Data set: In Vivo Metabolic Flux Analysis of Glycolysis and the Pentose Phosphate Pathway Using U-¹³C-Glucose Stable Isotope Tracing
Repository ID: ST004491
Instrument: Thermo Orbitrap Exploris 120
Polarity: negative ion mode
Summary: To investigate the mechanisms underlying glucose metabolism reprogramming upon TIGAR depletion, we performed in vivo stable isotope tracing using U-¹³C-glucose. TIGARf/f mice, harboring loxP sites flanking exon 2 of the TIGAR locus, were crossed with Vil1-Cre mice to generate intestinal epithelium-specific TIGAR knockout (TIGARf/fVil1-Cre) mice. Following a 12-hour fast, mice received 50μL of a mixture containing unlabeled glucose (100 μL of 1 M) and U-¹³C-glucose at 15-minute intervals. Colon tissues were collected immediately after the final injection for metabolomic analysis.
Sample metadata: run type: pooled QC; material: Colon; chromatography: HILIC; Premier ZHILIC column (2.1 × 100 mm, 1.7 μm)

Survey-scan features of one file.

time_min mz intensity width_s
4.77 610.036 1.2e6 3
4.77 758.068 2.4e5 3
4.78 692.039 4.1e5 3
4.78 158.939 2.9e5 16
4.78 246.992 2.3e5 2
4.78 616.044 2.1e5 3
4.78 286.060 1.5e6 2
4.78 134.895 1.2e6 2
4.78 378.104 7.8e5 2
4.78 166.018 6.7e5 2
4.78 676.065 5.2e5 3
4.78 195.906 3.4e5 8
4.78 115.004 2.9e5 5
4.78 632.018 2.6e5 3
4.78 134.047 2.3e5 23
4.78 774.042 2.2e5 3
4.78 200.056 2.1e5 1
4.78 74.025 2.0e5 5
4.78 348.087 2.0e5 2
4.80 378.098 1.5e6 4
4.80 99.009 4.8e5 7
4.80 400.080 3.5e5 3
4.80 272.883 4.0e5 8
4.81 141.017 1.2e6 4
4.81 154.947 4.3e5 10
4.82 117.929 2.9e5 10
4.82 134.895 7.3e5 2
4.83 179.056 1.0e6 2
4.83 272.007 3.2e5 2
4.83 378.055 2.1e5 2
4.83 296.052 9.6e5 5
4.83 299.026 8.4e5 2
4.84 114.056 9.9e5 1
4.84 87.009 8.3e5 4
4.84 410.563 8.0e5 4
4.84 533.089 4.1e5 4
4.84 175.025 3.7e5 5
4.84 549.064 3.3e5 4
4.84 147.030 1.2e6 2
4.84 704.098 1.1e6 4
4.84 112.052 5.3e5 15
4.84 925.162 3.8e5 4
4.84 167.046 3.7e5 1
4.84 822.134 3.6e5 4
4.84 168.989 2.6e5 33
4.85 903.180 8.4e5 3
4.85 360.087 4.4e5 2
4.85 941.136 4.2e5 4
4.85 688.124 1.5e6 4
4.85 298.024 9.2e5 9
4.85 290.034 8.2e5 4
4.85 85.029 3.8e5 8
4.85 701.078 3.6e5 3
4.85 200.057 2.4e5 3
4.85 720.072 2.1e5 3
4.85 179.056 1.3e6 3
4.85 666.142 1.3e6 3
4.85 133.014 1.3e6 4
4.85 158.046 1.2e6 2
4.85 881.198 1.1e6 2
4.85 134.895 1.1e6 4
4.85 87.009 8.3e5 4
4.85 167.046 7.7e5 2
4.85 173.009 4.1e5 5
4.86 859.216 1.8e6 2
4.86 114.056 1.7e6 2
4.86 191.020 1.2e6 4
4.86 78.959 1.0e6 3
4.86 314.973 7.1e5 3
4.86 203.087 6.7e5 3
4.86 111.009 6.1e5 4
4.86 115.004 5.2e5 3
4.86 897.172 4.8e5 2
4.86 135.030 4.6e5 8
4.86 644.160 4.4e5 2
4.86 311.979 4.2e5 3
4.86 215.046 4.2e5 3
4.86 171.006 4.2e5 2
4.86 201.071 3.4e5 3
4.86 700.080 2.6e5 2
4.86 315.972 2.3e5 3
4.86 78.958 2.2e5 3
4.86 705.101 2.1e5 3
4.86 306.077 1.5e6 4
4.86 243.027 6.1e5 2
4.86 919.154 5.4e5 3
4.86 682.117 4.7e5 3
4.86 277.953 3.8e5 3
4.86 458.083 2.1e5 2
4.87 89.024 9.7e5 3
4.87 202.079 9.4e5 4
4.87 362.086 2.6e5 4
4.87 245.114 2.4e5 2
4.87 85.004 3.4e5 10
4.88 625.257 1.1e6 3
4.88 759.244 2.4e5 2
4.88 147.030 1.1e6 6
4.88 239.115 6.4e5 3
4.88 887.291 5.6e5 2
4.88 556.165 3.0e5 4
